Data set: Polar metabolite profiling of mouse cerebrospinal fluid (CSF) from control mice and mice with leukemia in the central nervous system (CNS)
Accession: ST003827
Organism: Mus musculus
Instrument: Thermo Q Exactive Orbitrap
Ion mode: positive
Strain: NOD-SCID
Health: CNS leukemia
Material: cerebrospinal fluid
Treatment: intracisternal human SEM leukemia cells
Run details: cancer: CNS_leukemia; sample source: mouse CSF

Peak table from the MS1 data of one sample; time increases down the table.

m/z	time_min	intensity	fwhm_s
226.179	2.81	2.6e5	13
316.204	2.81	2.4e5	14
133.076	2.84	1.7e6	37
150.102	2.84	1.5e6	22
140.034	2.84	8.7e5	19
139.050	2.84	7.6e5	27
112.112	2.84	6.7e5	48
233.091	2.84	6.5e5	48
205.097	2.84	4.4e5	24
246.133	2.84	3.8e5	27
298.185	2.84	3.6e5	8
156.102	2.84	3.5e5	14
291.154	2.84	3.4e5	11
166.086	2.84	2.7e5	21
171.076	2.86	2.9e6	18
294.053	2.86	2.7e6	27
100.075	2.86	2.2e6	26
270.144	2.86	2.1e6	26
268.128	2.86	1.4e6	35
109.076	2.86	1.0e6	22
131.081	2.86	8.9e5	16
154.097	2.86	8.5e5	16
265.175	2.86	8.3e5	19
299.087	2.86	7.9e5	24
174.112	2.86	7.2e5	37
280.138	2.86	5.1e5	30
155.073	2.86	4.1e5	18
304.138	2.86	2.7e5	10
255.133	2.86	2.5e5	26
96.044	2.89	2.4e6	11
431.036	2.89	1.3e6	38
230.149	2.89	1.0e6	30
197.063	2.89	4.8e5	22
235.107	2.89	3.4e5	13
247.128	2.89	2.6e5	14
175.096	2.89	2.5e5	10
182.092	2.92	9.4e5	19
252.134	2.92	4.1e5	22
231.133	2.92	3.8e5	14
160.042	2.92	3.6e5	16
157.060	2.94	1.7e6	14
178.097	2.94	1.1e6	22
155.074	2.94	1.1e6	11
351.081	2.94	1.1e6	37
152.082	2.94	5.3e5	22
277.138	2.94	5.1e5	11
203.139	2.94	3.9e5	24
210.196	2.94	3.7e5	72
358.206	2.94	3.7e5	24
382.244	2.94	2.6e5	16
157.049	2.94	2.6e5	8
128.051	2.97	2.6e6	11
142.086	2.97	2.6e6	21
267.097	2.97	2.5e6	27
138.055	2.97	1.6e6	32
107.060	2.97	1.1e6	35
284.196	2.97	9.4e5	59
318.165	2.97	8.5e5	34
127.055	2.97	7.7e5	11
198.066	2.97	6.3e5	16
184.097	2.97	6.0e5	30
568.991	2.97	5.7e5	27
264.114	2.97	5.5e5	6
428.274	2.97	5.0e5	56
295.057	2.97	3.5e5	34
268.960	2.97	3.0e5	16
163.086	2.97	2.9e5	30
122.060	2.97	2.9e5	27
253.070	2.97	2.1e5	11
210.076	3.00	1.9e6	18
159.113	3.00	1.6e6	16
264.107	3.00	1.2e6	26
108.068	3.00	9.2e5	18
211.107	3.00	8.6e5	40
155.087	3.00	7.6e5	16
163.067	3.00	7.5e5	13
280.175	3.00	7.1e5	26
217.107	3.00	6.8e5	53
278.113	3.00	6.5e5	38
155.090	3.00	5.8e5	11
448.992	3.00	5.6e5	24
204.050	3.00	5.6e5	13
124.039	3.00	5.2e5	19
185.128	3.00	3.8e5	19
188.128	3.00	3.7e5	40
358.112	3.00	3.4e5	22
294.136	3.00	3.3e5	18
340.147	3.00	3.2e5	21
274.164	3.00	3.2e5	43
432.039	3.00	3.0e5	26
359.191	3.00	2.8e5	37
141.138	3.00	2.7e5	10
425.238	3.00	2.5e5	19
250.091	3.02	1.8e6	19
268.081	3.02	1.2e6	45
281.113	3.02	1.1e6	27
297.161	3.02	8.2e5	10
267.118	3.02	7.9e5	16
193.061	3.02	6.4e5	18
235.118	3.02	5.3e5	14
194.027	3.02	4.5e5	19
220.108	3.02	4.3e5	57
290.196	3.02	4.0e5	19
210.087	3.02	3.3e5	16
80.049	3.02	3.0e5	16
180.076	3.02	2.9e5	13
239.175	3.05	2.4e6	16
341.125	3.05	1.9e6	24
761.991	3.05	1.5e6	22
245.149	3.05	1.4e6	35
124.052	3.05	1.2e6	11
155.088	3.05	1.1e6	16
119.060	3.05	8.5e5	16
242.066	3.05	8.3e5	35
265.070	3.05	7.7e5	13
176.082	3.05	4.6e5	10
250.128	3.05	4.6e5	32
431.383	3.05	4.2e5	59
301.186	3.05	3.9e5	29
261.060	3.05	3.7e5	72
222.061	3.05	3.4e5	10
267.049	3.05	3.2e5	22
155.133	3.05	3.2e5	11
210.123	3.05	3.1e5	22
197.044	3.05	2.9e5	22
154.050	3.08	2.8e6	14
209.092	3.08	2.2e6	26
238.118	3.08	2.0e6	27
208.108	3.08	1.8e6	32
182.081	3.08	1.7e6	59
136.039	3.08	1.6e6	13
177.066	3.08	1.6e6	16
248.112	3.08	1.4e6	27
299.123	3.08	1.2e6	22
123.051	3.08	1.1e6	10
123.051	3.08	1.1e6	11
229.118	3.08	9.9e5	86
141.102	3.08	7.8e5	22
164.082	3.08	6.9e5	22
334.149	3.08	6.3e5	16
152.070	3.08	5.5e5	45
123.092	3.08	5.2e5	11
268.175	3.08	4.3e5	32
241.165	3.08	4.3e5	21
194.045	3.08	2.7e5	14
272.112	3.08	2.6e5	35
389.239	3.08	2.6e5	13
243.097	3.10	2.5e6	24
246.169	3.10	1.3e6	26
160.097	3.10	1.1e6	18
179.081	3.10	1.0e6	42
230.102	3.10	8.3e5	37
273.155	3.10	7.8e5	26
160.087	3.10	6.6e5	24
314.180	3.10	5.0e5	19
149.023	3.10	4.7e5	103
338.087	3.10	3.8e5	21
141.054	3.10	3.6e5	16
149.100	3.10	3.6e5	22
369.092	3.10	3.2e5	13
309.107	3.10	3.0e5	25
298.139	3.10	2.9e5	22
232.117	3.10	2.7e5	29
237.042	3.13	2.8e6	24
167.092	3.13	1.6e6	14
150.058	3.13	9.7e5	16
171.149	3.13	9.3e5	26
312.071	3.13	9.3e5	16
220.081	3.13	8.3e5	19
142.620	3.13	7.0e5	21
86.060	3.13	6.1e5	27
490.109	3.13	5.8e5	22
166.063	3.13	5.4e5	18
328.977	3.13	5.2e5	14
242.149	3.13	4.2e5	40
330.165	3.13	3.8e5	24
123.040	3.13	3.7e5	30
306.118	3.13	3.6e5	27
275.105	3.13	3.4e5	42
115.050	3.13	3.3e5	10
341.217	3.13	2.6e5	30
272.076	3.13	2.6e5	13
272.160	3.13	2.4e5	27
201.087	3.16	2.9e6	26
280.102	3.16	1.4e6	18
184.060	3.16	1.3e6	40
402.211	3.16	1.3e6	16
355.004	3.16	8.6e5	19
112.039	3.16	8.6e5	19
269.076	3.16	4.9e5	45
157.133	3.16	2.8e5	29
90.055	3.18	2.3e6	16
202.118	3.18	1.7e6	21
288.155	3.18	1.2e6	27
124.087	3.18	8.1e5	133
344.097	3.18	6.2e5	21
227.055	3.18	5.2e5	21
341.043	3.18	5.2e5	21
144.102	3.18	5.1e5	22
333.212	3.18	4.4e5	30
339.081	3.18	4.3e5	26
300.155	3.18	3.9e5	51
184.084	3.18	3.8e5	25
146.081	3.21	2.9e6	26
227.102	3.21	2.6e6	48
237.087	3.21	1.8e6	53
162.112	3.21	1.8e6	22
324.064	3.21	1.2e6	24
335.084	3.21	7.9e5	19
187.079	3.21	6.0e5	65
329.097	3.21	5.5e5	48
396.085	3.21	4.3e5	38
349.981	3.21	3.8e5	21
478.146	3.21	3.7e5	29
436.264	3.21	3.6e5	40
302.123	3.21	3.3e5	14
369.074	3.21	3.0e5	14
460.268	3.21	2.7e5	16
164.070	3.21	2.6e5	11
171.062	3.23	1.2e6	13
192.086	3.23	9.1e5	22
216.050	3.23	3.8e5	13
194.092	3.23	3.8e5	57
189.066	3.23	3.7e5	16
202.090	3.23	2.6e5	8
228.134	3.26	1.1e6	22
271.128	3.26	6.0e5	46
362.161	3.26	4.8e5	13
179.103	3.26	3.1e5	11
164.067	3.26	3.1e5	25
115.123	3.26	3.0e5	29
241.154	3.26	2.9e5	37
309.154	3.26	2.8e5	13
189.087	3.26	2.6e5	13
142.122	3.26	2.3e5	16
136.087	3.29	2.9e6	25
146.980	3.29	2.9e6	27
196.108	3.29	1.3e6	30
184.108	3.29	9.9e5	19
287.171	3.29	9.8e5	32
253.081	3.29	8.7e5	22
386.239	3.29	7.5e5	48
260.160	3.29	7.0e5	30
416.238	3.29	6.8e5	32
233.914	3.29	6.5e5	21
235.912	3.29	6.0e5	21
256.128	3.29	5.6e5	56
262.128	3.29	4.3e5	37
253.118	3.29	4.0e5	40
194.117	3.29	3.9e5	62
174.102	3.29	3.7e5	19
294.108	3.29	3.5e5	32
276.180	3.29	3.1e5	35
262.201	3.29	3.0e5	38
284.123	3.29	2.8e5	70
307.037	3.29	2.5e5	11
172.060	3.31	2.9e6	16
259.128	3.31	2.9e6	22
166.107	3.31	2.4e6	17
187.071	3.31	2.2e6	29
159.076	3.31	1.8e6	60
149.081	3.31	1.1e6	14
240.086	3.31	1.0e6	33
286.175	3.31	9.2e5	70
314.086	3.31	7.4e5	33
210.039	3.31	7.1e5	17
170.117	3.31	6.1e5	40
253.128	3.31	4.4e5	57
325.102	3.31	4.1e5	49
307.149	3.31	3.3e5	14
288.107	3.31	3.0e5	21
233.185	3.31	2.7e5	19
108.044	3.31	2.7e5	19
194.085	3.31	2.5e5	11
130.086	3.34	2.3e6	19
212.102	3.34	9.9e5	68
140.082	3.34	9.0e5	19
130.050	3.34	8.6e5	21
201.123	3.34	6.9e5	56
185.044	3.34	3.2e5	13
209.102	3.34	2.5e5	8
164.092	3.37	8.1e5	22
241.117	3.37	6.5e5	65
138.066	3.37	4.0e5	11
483.076	3.37	3.6e5	18
341.150	3.37	2.6e5	8
324.145	3.39	1.6e6	13
352.176	3.39	9.7e5	13
327.118	3.39	6.9e5	56
289.222	3.39	4.3e5	16
242.113	3.39	4.2e5	56
260.131	3.39	3.6e5	19
167.074	3.39	3.1e5	17
303.070	3.39	3.1e5	6
408.166	3.39	3.1e5	8
215.055	3.39	3.0e5	38
305.133	3.39	2.4e5	14
458.129	3.42	8.9e5	13
154.086	3.42	6.6e5	35
257.065	3.42	6.6e5	16
244.117	3.42	5.0e5	48
322.129	3.42	4.6e5	6
138.074	3.42	3.7e5	8
323.149	3.42	3.7e5	6
233.149	3.42	3.7e5	24
266.123	3.42	3.2e5	43
211.140	3.42	2.8e5	13
352.140	3.45	1.4e6	11
353.159	3.45	1.2e6	11
272.060	3.45	1.1e6	11
325.128	3.45	9.4e5	11
430.098	3.45	8.5e5	11
304.186	3.45	8.0e5	38
264.126	3.45	7.8e5	27
294.098	3.45	7.5e5	11
258.096	3.45	7.2e5	27
261.191	3.45	6.8e5	17
243.133	3.45	4.6e5	49
429.101	3.45	4.5e5	10
186.123	3.45	4.4e5	41
457.133	3.45	4.0e5	6
325.119	3.45	3.9e5	13
351.143	3.45	3.6e5	6
298.185	3.45	3.2e5	33
375.109	3.45	3.0e5	6
365.112	3.45	2.6e5	6
217.070	3.47	3.0e6	22
430.125	3.47	2.5e6	19
364.140	3.47	2.4e6	13
208.081	3.47	2.3e6	17
292.119	3.47	9.3e5	11
217.137	3.47	7.8e5	24
300.091	3.47	6.7e5	16
161.092	3.47	5.7e5	19
127.081	3.47	5.6e5	19
363.143	3.47	5.5e5	14
127.091	3.47	5.1e5	8
505.980	3.47	5.0e5	22
362.124	3.47	4.9e5	13
285.125	3.47	4.4e5	10
261.144	3.47	4.3e5	35
215.138	3.47	3.3e5	37
271.063	3.47	2.9e5	8
289.102	3.47	2.7e5	16
476.306	3.47	2.1e5	16
234.133	3.47	2.1e5	8
109.076	3.50	2.8e6	27
257.112	3.50	2.5e6	33
193.077	3.50	2.3e6	19
139.086	3.50	2.3e6	21
88.076	3.50	2.2e6	29
189.123	3.50	1.8e6	21
140.070	3.50	1.8e6	27
113.107	3.50	1.4e6	65
205.118	3.50	1.3e6	19
226.118	3.50	1.1e6	54
116.070	3.50	1.1e6	29
277.139	3.50	1.0e6	14
398.172	3.50	1.0e6	19
340.113	3.50	9.9e5	48
207.073	3.50	8.9e5	17
337.176	3.50	7.2e5	8
128.083	3.50	5.8e5	27
192.081	3.50	5.7e5	17
226.071	3.50	5.2e5	97
238.071	3.50	5.1e5	21
501.169	3.50	5.1e5	8
206.092	3.50	4.5e5	44
447.103	3.50	4.4e5	11
309.098	3.50	4.4e5	8
254.113	3.50	4.2e5	57
84.044	3.50	4.1e5	17
426.140	3.50	3.1e5	10
254.065	3.50	3.0e5	73
457.276	3.50	2.8e5	33
302.086	3.50	2.8e5	17
159.149	3.50	2.8e5	27
260.076	3.50	2.2e5	24
144.065	3.53	2.7e6	92
101.071	3.53	2.2e6	22
141.004	3.53	1.5e6	14
311.086	3.53	1.4e6	38
169.060	3.53	1.3e6	17
336.128	3.53	9.8e5	33
255.170	3.53	6.6e5	49
170.044	3.53	6.3e5	24
127.091	3.53	6.3e5	17
476.004	3.53	5.4e5	21
177.095	3.53	5.0e5	60
415.114	3.53	4.3e5	16
326.151	3.53	4.1e5	10
148.060	3.53	3.9e5	14
112.050	3.53	3.6e5	21
256.100	3.53	2.9e5	19
560.041	3.53	2.8e5	48
122.081	3.55	2.4e6	55
186.089	3.55	2.1e6	22
113.066	3.55	2.0e6	6
178.107	3.55	1.5e6	19
377.161	3.55	1.5e6	17
